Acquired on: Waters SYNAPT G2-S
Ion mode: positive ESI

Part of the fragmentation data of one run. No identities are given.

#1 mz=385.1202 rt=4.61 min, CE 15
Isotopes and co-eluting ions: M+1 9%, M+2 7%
107.087   372
116.063   411
118.076   490
123.005   529
128.917   372
146.075   470
148.962   450
158.992   588
160.020   450
163.041   411
167.071   392
167.987   999
171.963   431
184.864   509
187.107   627
190.009   881
194.109   764
194.974   450
204.829   509
212.876   353
224.126   588
229.872   353
230.983   529
238.007   411
239.119   372
249.831   529
253.081   372
263.095   353
272.119   548
289.844   434
296.204   588
302.808   470
317.087   392
317.857   509
318.067   470
341.819   842

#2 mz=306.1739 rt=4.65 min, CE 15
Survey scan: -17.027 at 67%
105.071   71
119.087   30
119.981   97
121.104   32
122.093   27
133.108   27
143.083   50
145.102   34
151.924   28
156.892   39
157.101   57
158.085   36
161.058   38
163.011   36
175.113   95
180.102   30
188.861   76
190.876   41
190.942   33
192.871   40
197.100   33
202.070   31
208.843   31
209.874   999
210.885   29
211.872   70
225.096   33
225.887   37
226.944   62
227.885   110
250.901   230
255.789   27
259.125   48
266.074   44
266.235   40
293.210   40

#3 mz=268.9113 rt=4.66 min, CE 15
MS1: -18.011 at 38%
106.040   792
107.051   378
129.068   310
132.905   258
135.081   276
137.867   362
142.074   608
142.079   452
150.915   620
155.083   861
157.067   379
163.023   792
171.001   655
171.121   482
172.933   327
174.922   293
175.004   241
182.096   344
184.883   500
186.993   362
192.092   276
192.871   792
192.912   706
194.866   448
200.927   310
206.064   258
208.935   465
210.881   999
212.872   359
213.070   293
225.016   568
247.251   500
251.184   431
252.107   568
253.086   258
264.796   465

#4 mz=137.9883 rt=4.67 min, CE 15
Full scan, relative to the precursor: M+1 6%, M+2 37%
115.055   881
116.974   999

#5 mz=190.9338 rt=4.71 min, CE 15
107.049   999
110.076   245
113.952   179
115.054   226
118.920   198
123.082   178
129.073   151
131.049   179
133.103   132
152.076   292
153.074   179
184.911   208

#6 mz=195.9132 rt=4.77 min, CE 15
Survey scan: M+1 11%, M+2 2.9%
111.083   599
112.960   999
113.954   799
115.962   649
115.969   375
117.963   375
120.956   599
124.050   350
126.053   450
128.997   375
134.013   450
154.946   375
156.046   874
156.962   400
166.998   874
169.079   425
172.126   599
181.210   425
182.205   500
192.870   375

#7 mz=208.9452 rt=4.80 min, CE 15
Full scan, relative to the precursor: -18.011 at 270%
109.075   171
113.072   150
115.043   243
132.905   999
134.983   164
137.050   164
138.965   136
139.055   121
149.907   806
150.911   151
150.916   119
151.898   228
165.069   171
167.917   136
168.917   121
195.102   221

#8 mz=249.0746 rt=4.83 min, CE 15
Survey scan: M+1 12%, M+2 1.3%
121.053   39
129.072   52
132.048   35
132.081   35
132.905   890
133.102   41
133.123   39
133.905   43
133.916   32
133.985   41
134.019   46
149.907   999
150.175   58
150.911   55
150.917   224
151.904   105
152.915   44
160.992   38
161.061   142
163.154   52
167.861   62
167.918   297
168.927   65
169.055   39
173.062   74
185.928   86
188.934   77
190.931   109
190.936   217
191.139   71
195.955   41
203.114   33
220.951   33
225.032   41
236.174   94
249.075   33

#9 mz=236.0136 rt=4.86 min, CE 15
115.053   151
119.021   108
128.023   65
132.905   999
133.906   168
133.912   478
133.984   147
134.903   99
136.001   65
136.896   65
136.929   91
138.889   87
144.870   121
147.011   143
147.113   78
149.908   942
150.908   168
150.914   104
150.919   100
153.093   117
154.907   147
156.891   125
157.995   173
161.936   99
165.105   99
167.074   87
167.914   117
168.000   82
184.993   65
187.234   87
189.112   138
195.936   74
204.831   82
204.900   160
205.833   169
228.096   130

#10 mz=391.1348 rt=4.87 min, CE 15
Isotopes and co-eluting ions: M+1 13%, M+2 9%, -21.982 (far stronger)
111.926   590
120.990   628
136.056   301
137.058   440
147.014   377
149.022   999
150.914   440
155.959   389
164.028   377
167.992   440
174.988   440
177.102   464
181.065   289
182.985   440
185.907   427
197.078   967
197.090   339
203.003   402
206.002   326
213.085   287
217.124   289
233.115   301
235.136   590
248.824   741
253.030   351
274.797   364
278.049   414
281.852   402
293.139   540
310.797   490
328.114   414
331.019   515
359.091   389
373.126   578
374.106   301
377.249   753

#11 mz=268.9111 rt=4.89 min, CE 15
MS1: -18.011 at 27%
106.074   415
118.963   337
121.063   362
127.854   221
128.063   388
130.051   234
131.049   389
132.904   246
148.923   895
154.948   208
155.915   208
157.096   208
162.071   636
166.933   999
168.933   597
173.028   324
183.987   208
184.942   402
184.965   234
185.137   324
194.913   298
197.785   389
209.880   493
209.937   973
210.902   246
212.054   415
215.121   234
216.762   376
217.022   260
225.066   272
232.094   415
237.104   298
239.162   221
239.813   337
253.895   441
266.218   389

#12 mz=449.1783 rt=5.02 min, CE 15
115.057   118
116.061   62
122.097   47
123.044   109
123.102   43
133.065   109
143.050   94
147.046   65
151.099   107
152.109   136
161.062   150
171.044   121
189.056   999
190.056   88
216.783   64
218.016   53
225.933   59
238.771   54
270.894   82
274.144   818
275.151   270
293.114   47
298.302   64
310.046   49
337.076   41
339.797   44
359.988   47
368.412   45
368.823   47
397.454   54
412.478   41
422.288   44
423.231   50
428.419   82
449.174   482
449.182   568

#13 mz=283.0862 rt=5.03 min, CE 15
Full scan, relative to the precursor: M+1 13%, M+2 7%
102.090   56
107.089   97
125.095   53
127.053   42
129.080   107
133.065   46
134.096   40
141.927   77
144.102   999
145.065   66
148.997   44
156.970   71
163.116   47
167.035   80
169.032   40
172.990   47
175.007   60
182.028   40
185.133   93
185.143   49
191.037   62
193.051   40
198.113   137
198.930   148
207.152   69
209.873   188
210.106   47
221.086   357
222.089   55
223.066   77
227.126   426
227.133   184
227.888   46
228.131   77
268.910   51
275.137   62

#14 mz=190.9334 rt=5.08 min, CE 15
105.071   488
107.965   704
134.900   433
135.116   460
139.057   488
151.911   433
165.069   999
183.051   785

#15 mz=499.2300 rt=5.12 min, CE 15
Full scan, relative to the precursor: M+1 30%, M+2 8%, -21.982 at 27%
108.058   41
111.961   48
121.069   110
196.031   68
203.039   64
212.105   54
242.939   41
246.049   89
263.951   60
268.053   66
271.209   66
273.172   50
303.078   46
305.148   48
311.142   54
317.826   48
323.123   85
324.027   68
324.889   44
326.150   44
351.089   118
356.783   54
361.093   54
362.892   81
386.804   44
398.322   54
404.184   66
408.829   54
410.089   60
421.103   73
422.247   44
423.790   58
431.165   73
457.134   48
459.173   62
499.228   999

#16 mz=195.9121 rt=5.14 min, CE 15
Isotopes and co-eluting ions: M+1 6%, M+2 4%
108.959   308
117.936   999
121.010   924
136.931   149
138.070   744
138.951   149
146.060   393
155.986   159
156.956   181
166.064   223

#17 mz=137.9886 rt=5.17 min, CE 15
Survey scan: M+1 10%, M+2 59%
100.960   999

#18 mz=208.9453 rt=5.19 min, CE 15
105.035   168
109.984   133
122.070   174
129.937   142
132.905   999
133.065   168
134.940   168
148.949   319
149.907   927
150.155   177
150.916   319
151.914   133
152.064   221
167.917   283
168.927   133
170.919   150
182.019   257
189.066   168
190.936   398
194.931   248

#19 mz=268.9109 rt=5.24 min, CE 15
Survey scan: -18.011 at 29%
100.101   381
114.068   445
119.088   636
123.081   525
125.932   398
132.904   999
132.909   369
148.915   419
148.920   444
149.924   398
150.919   636
153.056   620
163.000   445
166.936   731
167.917   890
178.913   588
181.104   540
182.922   747
187.005   461
188.015   493
191.926   683
206.064   366
207.885   493
209.878   429
209.891   906
210.880   411
211.010   461
213.165   398
214.078   540
217.883   716
224.070   493
234.073   381
244.135   381
245.087   540
247.180   381
249.978   381

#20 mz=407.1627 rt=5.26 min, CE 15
103.055   379
115.056   288
123.144   303
131.084   303
132.081   439
137.023   484
153.037   348
164.085   303
167.937   379
172.962   288
181.106   484
182.027   636
184.079   318
190.864   346
199.041   923
206.102   454
213.084   303
220.091   575
231.138   575
232.097   288
233.033   379
233.115   999
235.043   318
235.140   439
241.195   318
246.949   303
248.930   318
249.075   605
256.109   318
259.047   363
266.797   484
272.843   348
283.033   681
299.120   379
319.062   318
345.788   500

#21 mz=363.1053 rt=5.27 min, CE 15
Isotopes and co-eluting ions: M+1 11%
107.085   425
122.953   423
136.038   319
150.914   723
150.974   553
150.981   425
158.108   361
161.095   340
169.099   319
188.114   723
195.010   404
198.079   340
202.134   744
203.981   489
210.043   361
220.060   999
226.087   489
242.971   574
244.125   446
244.816   638
251.832   298
256.133   383
265.062   404
276.179   446
283.044   298
287.842   638
289.836   425
289.844   298
303.834   617
313.053   617
319.065   404

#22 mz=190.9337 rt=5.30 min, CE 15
109.102   730
113.965   288
115.055   365
118.921   288
121.066   365
122.971   269
130.077   345
131.090   403
132.904   650
132.909   330
133.100   442
135.048   500
137.093   365
163.949   999
175.111   365
176.081   423
178.078   307

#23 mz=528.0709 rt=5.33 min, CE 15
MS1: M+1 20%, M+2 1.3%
109.947   392
131.088   511
133.073   559
140.068   369
145.103   452
157.102   820
189.035   404
206.001   285
241.119   404
246.900   511
249.112   333
255.214   368
264.135   297
279.212   262
282.814   262
283.803   654
327.232   999
336.019   285
338.080   345
352.152   476
353.313   333
354.050   416
354.062   452
354.175   297
355.057   297
355.120   856
359.912   345
383.173   404
385.153   357
391.789   654
425.065   523
444.084   309
444.724   285
462.925   357
486.229   345
493.926   369

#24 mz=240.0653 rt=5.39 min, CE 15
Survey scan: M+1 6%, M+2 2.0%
103.057   574
119.036   444
126.033   407
126.948   401
127.052   296
127.957   296
134.902   278
141.022   314
149.907   389
151.075   365
151.925   537
153.025   278
156.892   389
160.090   296
162.095   333
166.064   777
182.073   278
185.074   351
191.870   351
209.089   426
215.036   610
225.023   389
229.052   999

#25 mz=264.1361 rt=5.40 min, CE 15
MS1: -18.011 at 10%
101.986   115
105.068   170
108.146   188
110.059   111
120.091   129
120.972   141
123.043   105
123.082   656
132.906   404
133.914   434
135.984   252
145.982   141
148.092   188
150.914   217
151.075   761
151.080   999
151.925   826
154.895   334
161.093   105
165.175   129
167.047   152
167.886   135
176.081   117
181.102   105
184.994   141
191.107   105
202.080   135
203.105   340
206.865   105
210.879   199
222.886   111
224.011   117
224.064   111
226.078   299
242.878   182
252.163   176

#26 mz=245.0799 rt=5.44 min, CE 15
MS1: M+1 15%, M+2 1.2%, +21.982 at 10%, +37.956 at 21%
105.033   58
105.036   56
115.056   810
116.054   35
116.061   32
117.066   30
124.018   33
128.051   22
129.066   19
139.004   17
139.045   24
141.057   38
142.061   47
142.067   106
143.071   41
143.077   23
144.079   17
144.952   17
146.934   22
147.117   25
148.922   24
149.908   23
162.942   24
163.922   20
166.171   29
167.034   195
167.060   19
168.042   31
170.060   999
171.058   43
171.066   206
173.025   20
184.993   21
200.239   19
207.001   23
217.089   19

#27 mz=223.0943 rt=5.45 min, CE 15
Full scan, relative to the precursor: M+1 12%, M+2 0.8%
120.974   283
130.911   513
132.906   999
133.154   216
133.935   203
135.077   500
149.906   338
150.072   417
151.923   243
170.059   284
170.065   445
179.021   446
183.139   203
184.991   362
208.944   486
220.809   324

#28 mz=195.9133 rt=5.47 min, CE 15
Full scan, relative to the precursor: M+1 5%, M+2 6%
108.080   396
111.044   400
113.966   782
115.057   416
118.924   250
127.056   300
131.977   849
147.043   516
154.063   782
155.069   344
157.101   533
165.052   463
166.122   300
167.059   999
185.123   516

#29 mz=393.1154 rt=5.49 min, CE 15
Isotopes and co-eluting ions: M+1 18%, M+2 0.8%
160.067   247
170.060   490
170.064   524
171.221   305
188.954   256
196.996   328
198.959   396
211.865   247
217.087   999
218.087   272
223.003   281
226.021   520
226.097   248
228.842   413
231.987   413
234.063   256
239.981   248
243.082   239
244.758   438
266.108   570
281.034   413
282.896   644
289.155   264
291.814   272
298.690   339
307.860   239
310.121   553
314.081   405
316.302   272
324.780   281
331.071   281
339.838   495
356.050   239
359.021   281
370.895   272
393.110   289

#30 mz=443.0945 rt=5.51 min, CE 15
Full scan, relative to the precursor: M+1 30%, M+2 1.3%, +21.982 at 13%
135.095   733
135.122   777
137.063   459
161.094   555
191.040   866
191.105   422
199.143   977
204.255   577
211.106   466
216.114   444
223.119   621
227.102   511
229.922   444
233.063   533
236.037   621
238.821   533
248.314   444
253.863   599
255.964   533
261.965   422
267.809   666
268.078   733
269.118   444
273.053   733
282.091   621
287.076   999
291.935   955
294.811   466
308.965   621
317.967   621
318.087   488
324.842   533
335.120   777
338.168   866
384.765   466
393.729   488

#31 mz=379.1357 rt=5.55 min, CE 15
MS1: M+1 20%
117.070   888
132.053   577
133.067   577
140.894   333
144.858   999
149.077   621
149.927   355
150.967   466
163.038   311
166.082   333
168.923   333
179.879   511
182.001   375
184.009   444
189.092   821
192.025   621
195.068   555
196.820   377
209.163   644
211.089   599
214.002   529
222.957   444
224.026   799
228.096   710
232.057   533
240.039   621
248.830   577
249.112   422
251.832   666
257.913   333
272.843   422
279.852   355
297.995   311
300.822   333
321.752   311
323.119   577

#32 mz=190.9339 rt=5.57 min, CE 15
103.054   155
103.114   165
107.053   184
107.058   184
113.085   262
115.056   337
116.062   175
116.911   213
134.032   204
134.098   213
135.042   146
135.087   999
139.053   223
140.846   378
145.103   359
147.072   230
149.005   301
149.096   563
150.914   281
158.075   136
162.936   175
164.108   146
172.068   165
173.107   175
184.157   290

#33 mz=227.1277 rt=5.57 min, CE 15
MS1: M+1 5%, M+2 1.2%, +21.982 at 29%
101.964   148
103.056   148
105.126   237
114.091   237
122.104   317
127.056   425
129.019   317
132.905   999
133.012   188
133.901   235
134.095   218
145.034   178
148.917   218
149.903   95
149.908   359
152.985   287
154.081   188
167.875   376
167.916   139
180.031   148
181.034   168
200.997   247
201.060   178
212.094   188

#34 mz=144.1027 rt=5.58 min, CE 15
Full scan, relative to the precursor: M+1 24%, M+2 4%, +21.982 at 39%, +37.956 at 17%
116.059   388
120.080   490
128.064   286
130.078   327
131.049   920
131.070   450
144.099   767
144.105   999

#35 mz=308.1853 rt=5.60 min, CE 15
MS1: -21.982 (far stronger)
105.070   41
113.939   19
125.110   19
132.905   38
138.093   32
146.069   24
161.961   34
179.075   44
184.009   25
192.872   91
207.070   25
207.880   28
209.875   999
210.875   128
210.883   159
210.901   31
211.869   38
211.877   38
213.057   19
215.110   30
222.950   24
223.887   36
225.895   19
227.885   235
228.894   37
229.988   27
232.831   30
233.860   47
235.901   23
250.900   317
251.050   22
261.148   21
261.959   20
268.911   55
290.895   20
295.005   19

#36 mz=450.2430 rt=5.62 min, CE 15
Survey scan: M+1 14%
117.997   35
145.882   29
158.093   53
171.062   30
173.893   31
174.986   46
179.109   30
183.010   35
184.095   39
195.075   32
218.778   68
220.145   34
229.068   39
267.958   58
275.166   100
277.144   114
277.182   80
278.184   47
303.954   35
314.939   31
316.797   47
328.107   49
353.013   32
355.400   35
358.986   62
376.826   47
384.251   41
395.193   39
410.732   36
411.362   47
413.185   38
430.459   34
434.319   40
435.192   30
440.031   31
450.242   999

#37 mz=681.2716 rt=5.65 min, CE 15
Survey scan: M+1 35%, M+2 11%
119.011   66
136.073   13
181.010   25
185.043   16
199.022   19
203.054   23
269.082   13
320.064   11
333.079   14
343.064   17
343.188   35
343.193   17
356.735   21
360.984   10
361.074   999
362.077   108
363.077   26
374.359   10
417.064   15
427.676   13
519.223   13
519.235   13
532.316   10
543.386   11
584.013   10
595.433   11
647.333   11
667.106   10
681.272   459

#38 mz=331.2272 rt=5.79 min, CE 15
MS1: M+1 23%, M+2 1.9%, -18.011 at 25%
125.939   422
129.905   288
144.104   288
147.999   268
153.075   339
155.085   258
157.065   484
158.894   381
161.099   484
169.097   319
174.010   247
182.094   340
191.048   412
196.126   525
217.840   824
218.843   330
223.871   278
225.166   484
225.971   319
232.827   340
232.834   659
235.855   433
243.212   340
245.158   258
249.828   279
254.123   577
254.197   556
270.200   258
270.973   278
271.200   355
272.844   288
285.855   330
287.136   268
291.174   402
292.836   360
331.223   999

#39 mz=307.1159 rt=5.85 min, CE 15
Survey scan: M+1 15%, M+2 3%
105.069   54
111.961   48
117.059   54
126.945   38
131.087   83
135.046   40
157.102   57
159.084   47
162.114   35
162.986   66
169.173   38
174.060   37
181.097   37
192.869   52
193.869   37
198.114   37
205.128   41
208.883   47
208.887   39
209.874   999
210.132   40
210.873   91
210.881   172
214.139   42
227.886   466
228.879   38
228.892   49
246.902   62
248.907   55
250.902   307
266.923   37
268.914   58
269.099   44
277.128   37
286.924   49
307.116   51

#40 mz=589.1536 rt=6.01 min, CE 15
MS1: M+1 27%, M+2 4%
124.087   599
140.080   400
153.990   369
161.060   384
176.109   446
226.965   445
232.059   569
248.075   553
251.105   384
255.042   599
265.004   446
286.960   430
305.182   400
317.106   999
319.101   384
331.084   430
331.104   400
345.169   522
355.069   476
365.746   430
414.216   415
417.100   415
427.188   461
432.026   522
448.726   799
455.141   446
501.141   476
509.043   876
521.138   400
521.166   430
549.158   568
549.183   743
550.164   383
552.203   553
561.163   446
571.243   553
